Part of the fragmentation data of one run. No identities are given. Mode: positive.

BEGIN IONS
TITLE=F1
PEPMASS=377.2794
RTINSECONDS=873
72.083 24
77.040 17
79.056 32
91.056 25
93.068 18
95.087 16
119.079 18
129.079 18
145.068 32
147.082 20
151.074 18
163.076 16
173.095 30
175.077 30
176.071 19
189.098 17
194.120 17
195.119 17
197.102 29
201.087 35
201.125 22
225.166 23
243.171 29
253.160 16
271.184 34
342.242 77
359.263 100
360.251 51
END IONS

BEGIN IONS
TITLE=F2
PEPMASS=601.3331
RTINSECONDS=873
70.068 11
115.084 5
120.082 4
155.082 4
164.070 2
198.121 16
212.110 2
217.099 2
226.117 52
261.121 3
263.137 27
321.178 6
339.201 57
441.240 3
557.343 6
583.205 6
601.330 100
END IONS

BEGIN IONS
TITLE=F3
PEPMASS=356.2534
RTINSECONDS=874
70.067 50
86.096 11
154.157 7
160.137 18
161.090 7
182.099 16
183.160 8
197.151 4
225.130 22
243.156 5
243.170 27
257.174 33
257.188 100
267.117 14
321.190 10
338.157 11
END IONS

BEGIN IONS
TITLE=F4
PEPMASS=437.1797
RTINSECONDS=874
91.057 5
105.067 10
109.059 6
118.042 3
121.069 4
123.081 3
133.065 15
135.044 4
135.084 7
137.063 7
147.046 4
149.061 7
150.068 10
151.076 4
153.052 7
165.090 15
167.069 9
168.085 3
179.064 6
181.047 18
193.084 77
205.089 5
208.070 7
209.120 3
211.093 100
225.076 5
226.084 4
306.073 4
END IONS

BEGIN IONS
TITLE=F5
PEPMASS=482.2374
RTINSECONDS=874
105.072 3
133.067 12
150.065 12
151.072 9
161.058 13
165.083 4
167.062 4
167.074 3
193.049 5
193.083 74
211.094 100
387.126 10
END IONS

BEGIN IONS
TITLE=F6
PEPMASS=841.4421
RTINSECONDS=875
86.096 6
182.082 3
199.176 16
227.181 4
242.149 6
245.122 4
279.132 8
294.171 3
294.187 8
322.182 6
355.233 10
360.196 6
361.191 8
389.173 9
407.187 7
407.268 37
435.265 44
452.270 4
452.301 4
563.252 3
563.319 100
572.298 5
841.433 59
END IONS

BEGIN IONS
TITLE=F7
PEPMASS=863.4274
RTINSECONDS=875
429.248 1
474.276 1
557.300 4
585.319 4
603.311 2
700.363 18
720.370 2
819.453 1
845.233 1
846.423 4
846.509 1
854.368 1
854.997 1
863.420 100
END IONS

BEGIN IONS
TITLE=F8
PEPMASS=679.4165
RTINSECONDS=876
73.068 25
86.102 27
131.054 33
147.103 100
171.047 51
491.204 86
591.268 94
662.351 25
END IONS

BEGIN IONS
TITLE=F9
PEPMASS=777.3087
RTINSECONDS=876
70.067 30
175.031 19
245.111 100
377.179 55
397.170 14
413.155 29
433.157 15
580.258 17
END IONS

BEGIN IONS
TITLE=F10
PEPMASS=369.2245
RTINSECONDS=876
72.087 2
138.093 5
153.097 3
155.081 4
170.098 3
238.994 2
269.193 14
351.150 2
369.223 100
END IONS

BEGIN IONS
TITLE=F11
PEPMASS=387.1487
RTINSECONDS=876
115.049 14
128.045 5
144.082 100
158.077 27
171.096 58
182.058 43
199.105 3
239.083 15
240.122 15
369.124 14
END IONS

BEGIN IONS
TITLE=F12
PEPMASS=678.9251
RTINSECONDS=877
73.066 5
147.105 100
213.126 13
221.142 14
223.118 18
289.089 10
661.278 32
END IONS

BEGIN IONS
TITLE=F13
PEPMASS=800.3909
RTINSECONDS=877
217.130 5
333.172 6
419.222 3
447.242 3
558.261 11
575.247 11
575.278 11
576.291 68
654.327 24
782.376 42
800.383 100
END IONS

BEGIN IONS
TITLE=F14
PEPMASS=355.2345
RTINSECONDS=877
73.048 25
84.048 18
86.098 100
91.057 9
131.117 6
131.124 17
153.108 6
165.061 19
173.099 13
177.061 59
197.127 34
213.088 29
250.982 31
263.063 32
266.985 16
267.008 16
338.203 36
338.248 63
END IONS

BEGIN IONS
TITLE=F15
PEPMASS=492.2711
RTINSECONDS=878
70.066 31
72.082 52
86.093 23
86.098 80
182.076 66
182.094 17
184.130 100
212.125 54
212.138 45
304.132 43
311.193 22
361.140 23
377.205 72
474.119 27
END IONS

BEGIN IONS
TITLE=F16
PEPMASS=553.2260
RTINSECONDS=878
86.096 2
220.105 11
293.145 13
326.098 5
349.054 10
535.230 24
553.232 100
END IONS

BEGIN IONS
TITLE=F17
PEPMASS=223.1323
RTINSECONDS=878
73.047 7
75.026 3
115.004 6
118.999 10
121.012 4
132.925 3
133.015 9
145.049 4
149.022 8
160.953 10
162.963 7
162.980 5
164.982 14
175.980 5
188.988 4
189.025 6
191.000 100
192.977 3
207.031 97
END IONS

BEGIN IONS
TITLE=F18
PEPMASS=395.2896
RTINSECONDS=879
72.081 21
79.052 11
91.056 8
128.056 11
133.065 14
141.070 10
145.061 7
147.079 17
147.114 9
155.087 18
159.080 12
163.071 12
166.093 8
175.072 12
187.076 11
187.111 11
187.118 7
225.170 9
243.171 18
252.168 9
271.171 35
288.191 12
289.185 12
342.250 30
359.270 38
360.252 37
377.281 100
395.287 88
END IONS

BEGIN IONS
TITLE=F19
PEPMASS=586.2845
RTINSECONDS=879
70.068 19
86.093 5
120.079 7
134.077 5
144.074 10
181.095 42
209.094 49
217.135 100
229.159 5
245.133 62
263.140 13
267.139 7
281.133 5
281.157 15
306.145 22
332.159 8
360.180 4
360.197 27
378.201 100
423.113 4
425.206 22
425.230 13
568.188 7
568.221 14
568.254 10
568.279 42
568.324 10
586.278 7
END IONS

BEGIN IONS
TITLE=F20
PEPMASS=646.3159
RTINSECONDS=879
70.065 9
147.072 8
187.078 6
208.077 9
209.100 9
217.079 6
217.122 21
226.093 7
243.133 7
244.125 11
244.139 7
245.118 15
321.081 11
337.143 23
337.156 19
338.141 14
355.158 6
383.171 9
384.143 34
384.181 6
415.154 6
442.158 25
450.230 20
473.186 31
474.193 43
476.203 7
598.285 40
646.312 100
END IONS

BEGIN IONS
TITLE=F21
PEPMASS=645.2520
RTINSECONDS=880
70.068 3
147.104 9
157.071 5
172.051 10
181.048 13
189.088 14
203.132 8
205.096 8
217.088 59
219.082 4
231.109 6
235.119 12
247.097 9
323.102 7
330.094 21
360.168 7
375.144 4
375.208 15
383.155 64
401.168 31
441.153 89
441.179 10
443.183 4
473.177 100
473.201 31
599.271 5
END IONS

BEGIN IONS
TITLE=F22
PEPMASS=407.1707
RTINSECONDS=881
86.100 11
87.045 11
103.060 8
137.051 5
150.070 29
151.039 5
167.077 10
193.085 77
211.093 100
389.155 8
389.193 16
END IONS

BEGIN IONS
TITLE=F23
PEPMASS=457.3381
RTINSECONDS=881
55.056 5
69.074 4
72.083 17
86.096 64
185.163 100
199.180 36
213.158 76
227.177 7
231.163 8
245.188 76
326.231 6
326.245 42
374.122 3
397.207 13
439.218 30
439.369 7
457.340 27
END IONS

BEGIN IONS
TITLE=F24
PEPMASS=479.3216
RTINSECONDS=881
70.066 2
137.043 4
156.089 6
209.079 3
253.086 4
253.150 16
320.238 16
341.183 6
366.228 40
388.145 2
479.320 100
END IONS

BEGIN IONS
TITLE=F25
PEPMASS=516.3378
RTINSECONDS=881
86.098 92
142.121 20
215.139 87
256.131 9
288.124 10
302.194 30
302.210 64
310.214 100
344.107 21
367.243 44
395.223 34
END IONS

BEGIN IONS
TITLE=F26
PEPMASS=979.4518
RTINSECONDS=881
285.178 11
330.140 5
372.147 22
372.167 5
396.230 30
457.237 12
457.270 6
485.241 11
495.238 6
542.232 17
559.289 18
670.292 12
670.318 25
687.336 13
688.287 5
688.330 5
705.317 18
705.363 100
727.338 24
727.362 9
768.365 13
769.386 8
796.359 8
814.336 8
814.368 35
961.397 17
961.426 35
961.474 11
END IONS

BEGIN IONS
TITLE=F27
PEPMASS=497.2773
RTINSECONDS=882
70.068 13
84.049 28
86.099 92
129.062 26
132.103 35
144.097 41
144.111 55
145.108 69
197.122 21
225.123 34
271.165 88
364.141 22
384.150 30
396.193 61
477.230 100
479.229 67
END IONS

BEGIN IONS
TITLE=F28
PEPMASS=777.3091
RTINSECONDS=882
159.035 3
159.042 1
175.042 1
245.118 2
397.174 7
549.221 1
551.193 3
565.218 2
581.240 1
667.191 1
759.260 1
759.320 4
777.303 100
END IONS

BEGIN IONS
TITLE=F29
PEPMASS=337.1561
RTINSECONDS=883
120.080 8
121.099 4
141.073 6
144.094 16
144.990 8
145.101 2
157.100 2
185.093 7
191.141 7
249.118 4
278.135 6
281.048 3
319.178 9
337.155 100
END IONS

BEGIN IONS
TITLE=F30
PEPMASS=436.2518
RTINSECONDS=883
70.064 4
86.094 9
149.024 46
181.052 7
213.085 7
234.147 66
293.203 9
400.251 60
436.248 100
END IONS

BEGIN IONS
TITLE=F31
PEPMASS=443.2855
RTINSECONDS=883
70.065 31
72.082 24
86.095 21
144.101 100
183.116 33
201.126 13
211.049 9
243.163 19
243.179 8
282.174 19
282.186 14
369.210 16
END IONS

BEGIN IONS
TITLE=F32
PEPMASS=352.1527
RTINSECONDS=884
84.961 31
120.082 10
150.989 7
190.044 10
204.103 8
265.126 86
283.136 48
293.125 3
306.158 3
311.130 100
329.140 6
352.149 13
END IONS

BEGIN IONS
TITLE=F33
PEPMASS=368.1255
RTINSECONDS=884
96.080 5
140.016 12
140.968 12
168.972 20
181.089 14
183.050 3
184.965 14
221.126 11
222.056 11
225.038 4
227.046 57
253.024 12
283.105 49
283.118 25
292.114 4
327.096 100
345.120 5
END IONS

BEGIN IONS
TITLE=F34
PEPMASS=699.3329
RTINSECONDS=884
70.066 2
86.099 2
143.077 3
156.082 7
157.058 2
158.095 10
168.079 3
185.107 14
196.074 3
213.100 5
245.114 51
297.121 2
314.153 7
342.141 39
358.202 9
439.186 2
455.222 30
525.238 4
681.248 2
699.333 100
END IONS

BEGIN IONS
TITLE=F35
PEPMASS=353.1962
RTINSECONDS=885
77.041 22
84.962 12
91.049 24
95.081 25
119.088 69
120.080 56
123.123 42
128.061 57
129.068 43
131.088 44
141.071 60
145.104 46
147.122 62
154.082 47
159.115 64
183.113 17
229.162 38
243.168 20
247.171 80
253.196 40
265.130 21
271.171 21
299.178 66
307.182 44
307.204 100
335.184 93
END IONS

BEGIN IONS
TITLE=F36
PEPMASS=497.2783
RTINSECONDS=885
70.068 25
71.069 10
86.096 19
115.053 10
129.060 6
144.101 73
145.107 26
153.058 3
153.068 9
161.054 12
165.054 16
177.106 13
181.086 3
195.075 10
197.127 10
201.127 7
225.074 5
240.099 9
245.110 15
253.115 15
257.191 6
273.132 4
309.160 13
407.251 5
451.156 10
479.208 11
497.284 100
END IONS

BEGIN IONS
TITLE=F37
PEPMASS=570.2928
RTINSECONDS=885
70.067 14
120.080 7
126.055 3
183.146 6
211.145 9
215.136 17
217.133 3
229.153 4
245.121 5
263.138 48
360.189 100
362.201 8
362.229 4
524.268 7
END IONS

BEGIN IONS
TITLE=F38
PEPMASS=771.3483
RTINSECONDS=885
70.069 5
240.096 8
241.081 8
263.138 92
314.176 5
314.188 10
342.160 13
360.185 80
360.202 34
361.184 7
368.149 10
411.181 7
411.194 11
415.201 4
429.198 19
466.190 4
489.151 8
539.270 8
540.246 4
686.307 5
771.338 100
END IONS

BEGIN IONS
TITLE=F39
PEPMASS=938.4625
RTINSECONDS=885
183.154 12
211.146 7
226.120 6
245.121 8
330.215 20
339.202 30
341.171 15
342.186 8
353.192 6
354.181 6
356.162 9
373.175 14
425.215 10
453.205 12
486.269 24
538.300 43
566.286 33
566.303 21
566.326 8
583.311 24
583.347 6
694.348 76
694.379 27
695.359 10
730.369 15
823.401 16
823.422 13
938.462 100
END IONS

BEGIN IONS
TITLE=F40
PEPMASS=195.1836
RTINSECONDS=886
56.963 17
70.064 14
70.069 5
77.040 20
78.036 20
79.056 10
108.054 18
152.132 21
195.187 100
END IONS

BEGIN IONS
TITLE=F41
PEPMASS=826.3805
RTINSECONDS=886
70.070 6
808.495 28
809.442 9
818.013 28
826.370 100
END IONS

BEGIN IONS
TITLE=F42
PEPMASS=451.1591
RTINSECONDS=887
91.055 5
136.052 5
137.057 11
147.045 4
151.079 8
153.055 11
165.053 12
179.071 71
180.069 4
181.051 17
183.060 3
197.079 4
207.067 12
208.074 9
225.073 100
275.122 3
283.104 4
338.193 16
433.173 7
433.218 8
END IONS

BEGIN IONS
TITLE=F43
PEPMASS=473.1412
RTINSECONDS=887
189.057 2
233.049 4
248.065 58
249.066 5
249.080 2
263.167 2
361.146 3
397.133 2
441.100 3
443.134 3
455.291 3
473.142 100
END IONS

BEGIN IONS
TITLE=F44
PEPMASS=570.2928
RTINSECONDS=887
70.065 20
120.079 7
187.110 5
195.115 5
211.150 4
215.140 29
245.124 6
263.137 41
360.190 100
362.200 18
459.128 3
473.260 4
568.459 3
570.292 23
END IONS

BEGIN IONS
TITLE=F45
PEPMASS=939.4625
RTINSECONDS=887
70.069 7
183.151 12
244.127 18
245.132 21
330.214 18
339.193 15
339.215 11
341.172 14
425.229 8
426.221 8
453.197 8
454.229 8
487.258 32
538.303 29
539.287 30
539.310 10
566.295 31
567.305 58
583.302 9
583.323 22
584.315 9
694.350 37
695.334 36
695.363 100
696.299 8
696.331 41
696.360 13
921.479 9
END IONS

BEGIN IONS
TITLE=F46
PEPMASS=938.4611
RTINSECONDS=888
183.152 6
226.118 9
244.133 17
330.222 15
339.198 17
340.189 14
341.190 13
355.152 7
373.158 4
425.194 5
425.216 8
453.193 6
486.288 9
487.255 17
538.280 6
538.302 20
566.275 12
566.302 14
583.322 30
667.356 4
694.351 47
695.302 9
695.333 22
695.363 8
823.410 7
823.428 5
935.428 4
938.457 100
END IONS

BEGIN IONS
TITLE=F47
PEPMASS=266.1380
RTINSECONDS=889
55.058 23
72.083 100
77.037 11
77.045 9
79.053 9
103.052 31
103.059 13
121.071 28
131.046 7
220.113 10
220.136 55
END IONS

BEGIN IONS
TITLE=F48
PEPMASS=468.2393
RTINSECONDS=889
86.096 22
226.110 8
246.089 33
249.082 80
327.167 38
355.163 100
396.133 48
396.142 32
396.167 48
END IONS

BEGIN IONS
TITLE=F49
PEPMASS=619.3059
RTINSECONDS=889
70.068 3
72.086 2
86.099 7
87.058 1
159.116 20
187.108 4
193.091 6
267.112 3
271.111 5
279.088 2
280.117 2
311.105 7
387.192 2
415.204 17
433.175 2
433.211 26
557.325 2
601.165 10
619.297 100
END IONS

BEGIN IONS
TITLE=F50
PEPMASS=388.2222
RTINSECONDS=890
70.067 72
71.084 3
73.050 17
101.062 8
111.037 8
120.082 11
129.055 20
144.101 100
147.070 3
147.113 3
196.073 4
207.031 8
217.132 44
245.122 6
245.133 25
248.985 3
250.957 31
250.978 6
266.998 73
281.054 11
285.015 10
291.174 23
355.073 76
END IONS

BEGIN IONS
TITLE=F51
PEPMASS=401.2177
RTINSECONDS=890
79.055 4
115.050 4
127.057 5
130.068 5
143.064 4
143.074 23
156.085 17
158.096 100
159.098 14
167.068 9
168.078 21
170.053 3
170.063 9
177.113 5
184.068 10
185.105 26
185.116 5
196.076 32
209.136 3
223.039 5
227.086 9
270.128 8
326.039 4
383.189 9
383.222 9
END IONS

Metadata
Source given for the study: vinegar
MS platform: Agilent 5977B,  TripleTOF5600
Material: commercial vinegar
Dataset: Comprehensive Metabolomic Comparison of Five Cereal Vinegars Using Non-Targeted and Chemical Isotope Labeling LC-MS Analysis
